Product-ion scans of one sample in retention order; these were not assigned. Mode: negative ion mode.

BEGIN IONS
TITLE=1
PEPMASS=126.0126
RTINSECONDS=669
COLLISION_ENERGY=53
81.9536 100
81.9612 14
126.0132 7
END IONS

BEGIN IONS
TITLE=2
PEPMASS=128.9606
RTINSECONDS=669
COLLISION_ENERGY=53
71.6090 59
84.9436 100
86.7680 74
END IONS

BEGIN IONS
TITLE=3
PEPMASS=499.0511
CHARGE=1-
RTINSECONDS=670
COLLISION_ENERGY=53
79.9577 100
124.0087 88
249.0215 18
297.7284 9
END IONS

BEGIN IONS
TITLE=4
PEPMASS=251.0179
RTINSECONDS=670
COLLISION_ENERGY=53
57.0709 14
77.9753 13
79.9576 86
81.9538 46
124.0090 100
126.0048 80
174.9490 17
END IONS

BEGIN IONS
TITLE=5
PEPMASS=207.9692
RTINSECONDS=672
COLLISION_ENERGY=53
64.9204 29
78.0119 34
79.9576 100
124.0082 47
END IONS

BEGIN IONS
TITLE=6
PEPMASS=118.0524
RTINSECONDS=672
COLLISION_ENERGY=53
72.0092 55
74.0249 100
118.0525 31
END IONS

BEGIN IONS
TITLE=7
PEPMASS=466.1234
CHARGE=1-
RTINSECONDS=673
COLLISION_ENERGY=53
79.9578 100
99.9942 3
106.8584 3
124.0088 52
182.7952 3
303.7520 3
384.0888 3
466.1268 3
END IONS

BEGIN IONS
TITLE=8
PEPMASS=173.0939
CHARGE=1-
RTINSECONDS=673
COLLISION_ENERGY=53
54.5272 6
77.5747 6
107.5212 6
140.5743 7
154.9488 20
173.0940 100
END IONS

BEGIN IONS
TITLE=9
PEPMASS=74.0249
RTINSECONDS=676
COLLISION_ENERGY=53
74.0250 100
END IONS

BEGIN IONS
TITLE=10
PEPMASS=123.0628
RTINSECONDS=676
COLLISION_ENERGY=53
75.0131 58
77.0288 100
79.9578 13
123.0630 36
END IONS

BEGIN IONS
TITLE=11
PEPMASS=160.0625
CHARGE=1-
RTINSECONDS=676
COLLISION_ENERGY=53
56.1893 18
60.4094 21
62.1321 19
78.8557 20
98.7605 20
116.0732 100
142.0520 74
160.0627 63
END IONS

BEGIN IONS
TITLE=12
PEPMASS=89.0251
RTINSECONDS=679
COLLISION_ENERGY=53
71.0139 3
87.0094 2
89.0251 100
END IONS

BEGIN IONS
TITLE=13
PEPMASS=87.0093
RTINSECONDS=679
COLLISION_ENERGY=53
52.2476 10
56.0472 11
87.0093 100
END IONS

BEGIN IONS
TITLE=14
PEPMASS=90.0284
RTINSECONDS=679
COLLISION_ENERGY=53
51.9470 3
58.2126 4
62.5966 4
90.0285 100
END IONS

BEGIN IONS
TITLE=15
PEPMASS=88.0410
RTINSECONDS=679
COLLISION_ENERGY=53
51.3355 2
71.3054 3
74.5857 3
76.2390 2
88.0411 100
END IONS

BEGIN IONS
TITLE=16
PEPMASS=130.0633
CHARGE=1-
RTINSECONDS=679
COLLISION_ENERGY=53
88.0410 100
91.9748 4
128.0367 12
END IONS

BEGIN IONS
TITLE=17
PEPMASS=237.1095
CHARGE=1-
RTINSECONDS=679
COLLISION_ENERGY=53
72.0092 41
74.0250 77
118.0525 100
161.9809 23
END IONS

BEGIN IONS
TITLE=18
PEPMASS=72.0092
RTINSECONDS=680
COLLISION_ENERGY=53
51.6503 39
57.3258 41
59.7980 39
72.0092 100
END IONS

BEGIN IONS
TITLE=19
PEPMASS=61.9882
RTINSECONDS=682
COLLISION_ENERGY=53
61.9883 100
END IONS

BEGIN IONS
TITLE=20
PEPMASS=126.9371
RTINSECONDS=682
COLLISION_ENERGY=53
59.0400 33
70.0606 33
71.9391 37
82.9467 100
END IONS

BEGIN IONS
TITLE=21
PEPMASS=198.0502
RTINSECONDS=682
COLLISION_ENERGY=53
63.9626 2
88.0411 100
91.9762 3
130.0633 12
END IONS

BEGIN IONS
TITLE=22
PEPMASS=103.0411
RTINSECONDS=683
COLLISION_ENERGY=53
57.0344 69
59.0136 63
73.0297 58
103.0410 100
END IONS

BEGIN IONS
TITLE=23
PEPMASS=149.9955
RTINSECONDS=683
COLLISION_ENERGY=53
61.7308 63
62.9526 64
85.4172 72
108.0960 69
114.7934 73
149.9956 100
END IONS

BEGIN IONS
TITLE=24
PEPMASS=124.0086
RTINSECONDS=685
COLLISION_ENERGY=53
79.9577 100
124.0087 49
END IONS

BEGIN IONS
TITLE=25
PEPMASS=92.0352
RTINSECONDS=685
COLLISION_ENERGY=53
53.9076 6
56.0237 6
85.8700 8
92.0354 100
END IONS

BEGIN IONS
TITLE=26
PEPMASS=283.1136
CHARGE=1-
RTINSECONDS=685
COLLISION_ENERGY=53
88.0410 100
112.0531 4
130.0633 8
241.0927 4
283.1138 6
END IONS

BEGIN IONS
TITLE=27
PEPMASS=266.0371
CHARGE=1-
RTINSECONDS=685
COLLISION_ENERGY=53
56.0572 3
63.0118 3
80.1100 3
83.9679 2
88.0410 100
112.0529 3
130.0634 10
198.0508 21
END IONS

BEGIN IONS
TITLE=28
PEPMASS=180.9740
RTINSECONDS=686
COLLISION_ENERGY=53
51.4908 76
52.5661 74
57.9756 92
58.1708 77
63.1843 78
64.3820 95
92.7734 92
103.4793 100
146.2058 96
END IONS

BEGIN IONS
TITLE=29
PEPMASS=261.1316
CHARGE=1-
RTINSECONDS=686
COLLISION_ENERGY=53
68.9354 62
91.9721 100
150.9680 72
242.1977 79
END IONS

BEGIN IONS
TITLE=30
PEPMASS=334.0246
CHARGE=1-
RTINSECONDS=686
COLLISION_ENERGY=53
88.0412 100
112.9871 10
130.0635 11
160.9559 3
198.0502 14
231.8808 3
END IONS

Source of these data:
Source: Rattus norvegicus
Mass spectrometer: Thermo Q Exactive Orbitrap
Study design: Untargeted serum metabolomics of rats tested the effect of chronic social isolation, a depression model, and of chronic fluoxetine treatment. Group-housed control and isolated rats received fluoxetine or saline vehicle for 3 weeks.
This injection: treatment: fluoxetine; dose: 15 mg/kg/day; material: serum; time: 3 weeks treatment; health: chronic social isolation (depression model)
Data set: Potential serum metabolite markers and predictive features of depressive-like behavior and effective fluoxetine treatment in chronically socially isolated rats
